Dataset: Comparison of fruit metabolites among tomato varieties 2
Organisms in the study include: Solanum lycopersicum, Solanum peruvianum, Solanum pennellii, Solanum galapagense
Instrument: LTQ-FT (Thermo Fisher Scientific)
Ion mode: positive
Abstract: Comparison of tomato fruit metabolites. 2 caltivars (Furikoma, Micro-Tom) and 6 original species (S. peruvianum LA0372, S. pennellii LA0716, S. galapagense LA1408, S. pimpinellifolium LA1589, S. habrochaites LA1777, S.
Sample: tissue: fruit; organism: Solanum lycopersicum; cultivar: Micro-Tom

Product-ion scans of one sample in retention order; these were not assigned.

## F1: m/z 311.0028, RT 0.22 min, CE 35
176.994 3
178.077 3
181.165 2
201.948 2
203.001 8
204.001 6
204.993 12
209.110 5
210.135 6
211.163 2
212.203 3
244.181 3
245.126 29
246.112 9
247.078 58
248.151 9
267.959 11
268.947 35
281.996 9
283.043 100

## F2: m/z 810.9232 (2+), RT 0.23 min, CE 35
308.188 3
456.175 3
666.000 13
680.063 47
680.908 5
722.650 15
727.740 6
736.549 100
737.386 9
788.069 19
788.888 2
792.799 3
793.642 9
994.445 3
1065.431 9
1066.486 3
1164.480 16
1165.475 10
1221.505 7
1222.461 5

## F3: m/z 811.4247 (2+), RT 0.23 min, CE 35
666.219 8
666.985 4
680.206 46
680.993 13
722.764 9
723.522 5
728.093 6
736.905 100
737.882 4
788.518 20
793.671 8
794.396 3
802.211 4
994.359 2
995.544 3
1065.444 3
1066.524 6
1164.613 9
1165.572 15
1166.586 5
1221.416 3
1222.501 6
1223.584 2

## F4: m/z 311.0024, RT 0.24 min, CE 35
177.096 3
178.058 3
202.016 3
203.027 7
204.009 6
205.037 13
209.121 5
210.191 5
211.135 2
212.230 3
245.047 29
246.100 9
247.092 57
248.074 9
267.999 10
269.043 35
282.088 10
283.041 100

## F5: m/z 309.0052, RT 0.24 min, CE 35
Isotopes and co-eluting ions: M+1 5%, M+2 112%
174.936 6
175.945 7
181.176 3
202.040 10
203.018 23
209.063 11
210.038 10
239.030 2
244.035 10
245.044 91
246.070 16
265.942 11
267.049 37
280.120 9
281.045 100
282.014 3

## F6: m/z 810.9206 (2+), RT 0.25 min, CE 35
308.313 4
555.281 3
626.220 2
666.030 16
680.027 69
680.867 14
722.552 18
723.490 3
727.594 12
728.431 3
736.346 100
737.100 71
779.794 2
787.875 12
788.617 8
793.188 6
794.010 7
801.555 3
994.363 5
995.436 3
1065.403 10
1066.512 6
1164.511 27
1165.522 15
1166.551 4
1221.541 10
1222.639 5
1223.518 3

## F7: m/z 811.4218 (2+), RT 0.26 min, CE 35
308.115 3
456.227 2
538.369 2
666.135 14
666.887 4
680.411 61
681.378 5
722.784 14
723.407 5
728.191 7
736.767 100
737.562 33
788.548 28
793.630 9
794.449 3
802.126 8
994.325 2
995.492 4
1065.419 3
1066.398 7
1067.580 2
1164.476 9
1165.514 21
1166.383 5
1167.592 2
1221.670 5
1222.551 8
1223.496 4

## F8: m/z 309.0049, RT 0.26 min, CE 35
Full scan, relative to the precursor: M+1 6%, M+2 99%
175.011 5
175.958 6
181.131 3
202.005 11
203.018 22
209.066 9
210.149 8
216.982 3
244.140 12
245.068 97
246.135 16
265.988 11
267.042 31
280.208 16
281.049 100

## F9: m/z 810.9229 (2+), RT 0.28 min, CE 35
308.225 2
665.812 7
666.459 6
680.050 50
680.973 4
722.579 11
727.638 5
736.557 100
737.422 7
788.078 18
792.898 2
793.549 6
801.516 2
994.492 3
995.434 3
1065.463 7
1066.516 3
1164.482 18
1165.527 8
1221.508 6
1222.493 4

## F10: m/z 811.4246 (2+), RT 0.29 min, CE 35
308.251 4
439.190 3
456.218 2
538.272 2
666.386 18
680.209 50
680.933 19
722.805 15
723.578 5
728.022 7
736.770 100
737.485 31
788.330 15
789.090 6
793.627 13
794.439 4
802.130 5
994.421 3
995.491 4
1065.457 6
1066.448 10
1067.502 3
1164.489 9
1165.578 23
1166.507 6
1221.389 3
1222.546 7
1223.493 4

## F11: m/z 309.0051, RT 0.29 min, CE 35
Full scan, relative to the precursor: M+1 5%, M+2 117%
175.012 4
176.006 5
181.103 2
202.069 12
203.056 20
209.037 9
210.022 11
217.128 2
239.084 3
244.029 9
245.038 94
246.138 11
265.982 15
267.000 40
280.289 16
281.009 100
282.080 4

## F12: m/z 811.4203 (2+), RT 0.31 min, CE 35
308.261 2
456.183 2
666.208 12
666.895 5
680.204 45
680.972 18
722.782 10
723.434 4
728.082 5
728.914 2
736.424 22
737.060 100
737.975 5
788.367 18
789.039 6
793.419 8
794.161 4
802.093 5
994.366 3
995.400 3
1065.505 4
1066.447 7
1164.469 7
1165.515 17
1166.547 5
1221.647 4
1222.536 8
1223.504 3

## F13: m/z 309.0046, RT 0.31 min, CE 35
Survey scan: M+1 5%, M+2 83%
175.012 4
176.015 5
181.128 3
202.003 11
203.099 20
209.035 10
210.175 10
244.198 13
245.045 83
246.039 15
266.051 11
267.002 32
280.019 11
280.979 100
282.083 2

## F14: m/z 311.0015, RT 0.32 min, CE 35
177.057 2
202.047 3
203.042 7
204.002 7
205.016 15
209.021 7
210.071 5
211.153 3
244.021 3
245.050 29
246.188 11
247.073 54
248.197 9
267.888 11
268.993 30
282.113 9
283.094 100

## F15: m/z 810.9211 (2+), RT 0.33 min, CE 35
308.173 3
538.230 3
555.286 4
666.045 20
666.955 4
671.190 3
679.818 58
680.473 46
722.376 12
723.103 11
727.536 7
728.508 3
736.327 100
737.054 83
787.844 18
788.515 17
793.214 11
793.947 5
801.610 7
994.552 8
1065.505 12
1066.517 6
1164.501 30
1165.574 19
1166.621 3
1221.451 16
1222.541 6
1358.613 4

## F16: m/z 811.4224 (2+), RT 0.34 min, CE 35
308.154 3
421.538 2
666.169 12
666.918 2
671.542 2
679.699 3
680.424 56
681.517 4
722.879 10
728.099 7
736.854 100
737.568 30
788.531 20
789.478 4
793.767 9
794.541 2
801.964 5
995.427 5
1065.362 5
1066.522 4
1164.637 10
1165.558 18
1166.562 6
1222.596 5
1359.606 3

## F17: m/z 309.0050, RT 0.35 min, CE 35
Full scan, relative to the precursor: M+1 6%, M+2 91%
175.085 4
176.016 5
181.112 3
202.037 13
202.995 19
209.212 9
210.183 8
238.976 2
244.139 13
245.072 87
246.075 17
265.905 11
266.884 38
280.123 11
281.033 100

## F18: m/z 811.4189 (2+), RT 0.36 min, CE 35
308.258 2
665.819 3
666.487 13
679.884 21
680.510 49
722.969 16
728.055 5
736.752 100
737.480 30
788.534 22
793.705 6
794.488 2
802.094 2
994.351 3
995.364 4
1065.396 5
1066.534 8
1164.481 7
1165.473 19
1166.434 7
1221.665 4
1222.546 8
1223.453 2

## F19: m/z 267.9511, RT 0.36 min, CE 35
166.046 8
167.084 4
168.065 4
174.095 3
176.070 4
201.998 16
203.945 34
225.039 3
239.912 100

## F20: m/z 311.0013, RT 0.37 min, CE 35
176.070 2
177.007 3
178.135 4
201.989 3
203.002 6
203.987 7
205.073 16
209.032 5
210.094 8
211.235 3
212.134 3
241.076 2
244.163 3
245.039 29
246.104 9
247.090 58
248.116 8
267.905 13
268.949 36
282.277 14
283.027 100

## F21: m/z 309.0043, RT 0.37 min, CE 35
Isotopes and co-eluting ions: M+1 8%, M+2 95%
175.025 6
176.125 6
181.062 3
201.992 12
202.988 20
209.153 8
210.138 8
238.923 2
244.171 13
245.098 92
246.089 14
265.923 9
267.004 35
280.047 11
281.034 100

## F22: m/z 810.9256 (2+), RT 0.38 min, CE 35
308.181 4
439.285 2
456.271 3
497.935 3
666.069 19
671.951 2
680.034 82
680.986 8
714.142 3
722.565 19
727.686 8
736.297 100
736.958 84
780.241 3
788.018 27
788.978 2
793.199 12
794.004 4
801.589 5
994.406 5
995.417 2
1065.447 13
1066.594 4
1136.688 3
1164.440 27
1165.478 17
1221.475 12
1222.545 6

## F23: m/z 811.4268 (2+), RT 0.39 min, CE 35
308.218 2
665.703 3
666.304 11
666.960 4
680.256 49
680.992 12
722.930 18
723.949 3
727.814 4
728.474 2
736.762 100
737.518 33
788.545 22
789.539 2
793.416 3
794.060 10
802.078 4
994.266 3
995.495 4
1065.404 3
1066.470 7
1067.510 4
1164.453 7
1165.509 17
1166.531 5
1221.456 3
1222.554 10
1223.505 3

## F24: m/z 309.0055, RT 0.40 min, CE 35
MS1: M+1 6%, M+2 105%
175.064 4
176.101 5
181.139 3
202.009 11
203.066 22
209.128 6
210.104 10
244.208 9
245.060 89
246.140 14
265.980 13
266.928 35
280.094 14
280.981 100
282.041 2

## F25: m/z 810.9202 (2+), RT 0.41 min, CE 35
308.204 4
456.226 3
538.270 3
555.363 2
666.115 19
666.922 2
671.418 3
679.802 39
680.456 38
682.193 2
722.588 25
728.011 6
736.385 100
737.020 64
788.005 28
788.968 4
793.092 11
793.984 7
801.586 4
994.485 5
995.468 4
1065.496 11
1066.548 5
1164.507 23
1165.525 16
1166.617 3
1221.551 9
1222.545 7

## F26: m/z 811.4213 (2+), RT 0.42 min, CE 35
308.233 3
665.804 5
666.479 12
680.219 51
680.986 14
722.982 18
727.759 4
728.451 4
736.763 100
737.473 31
788.351 18
789.081 8
793.253 6
793.988 8
802.088 5
994.399 3
995.522 4
1065.397 6
1066.442 7
1067.506 2
1164.547 11
1165.546 18
1166.538 6
1221.590 5
1222.526 8
1223.583 3

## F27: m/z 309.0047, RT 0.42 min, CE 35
175.046 4
176.043 6
181.166 3
202.101 9
203.020 25
208.214 2
209.065 8
210.057 8
224.083 3
244.100 14
245.073 99
246.048 17
265.967 15
267.021 36
268.011 2
280.164 14
281.033 100
282.114 5

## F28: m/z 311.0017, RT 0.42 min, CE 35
177.100 2
178.098 3
181.137 2
202.026 4
202.970 7
204.009 7
204.981 14
209.165 5
210.164 6
211.100 4
212.054 2
226.079 2
245.023 31
246.072 12
247.080 61
248.151 12
267.948 14
268.947 37
282.007 8
283.018 100

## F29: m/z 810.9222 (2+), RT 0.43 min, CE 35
456.163 2
665.940 16
667.115 3
680.049 59
680.897 7
722.564 18
727.725 8
728.404 3
736.568 100
737.378 16
788.060 19
788.917 4
792.719 2
793.553 12
801.956 3
994.435 4
995.523 3
1065.353 7
1066.427 4
1164.450 22
1165.453 11
1221.559 9
1222.594 8

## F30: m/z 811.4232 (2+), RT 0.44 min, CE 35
665.715 2
666.336 6
666.945 3
680.249 37
680.996 12
723.174 11
728.082 6
736.955 100
788.542 17
793.654 7
801.997 3
995.426 3
1065.494 3
1066.469 5
1164.492 6
1165.480 16
1166.521 4
1221.534 3
1222.542 5
1223.539 2
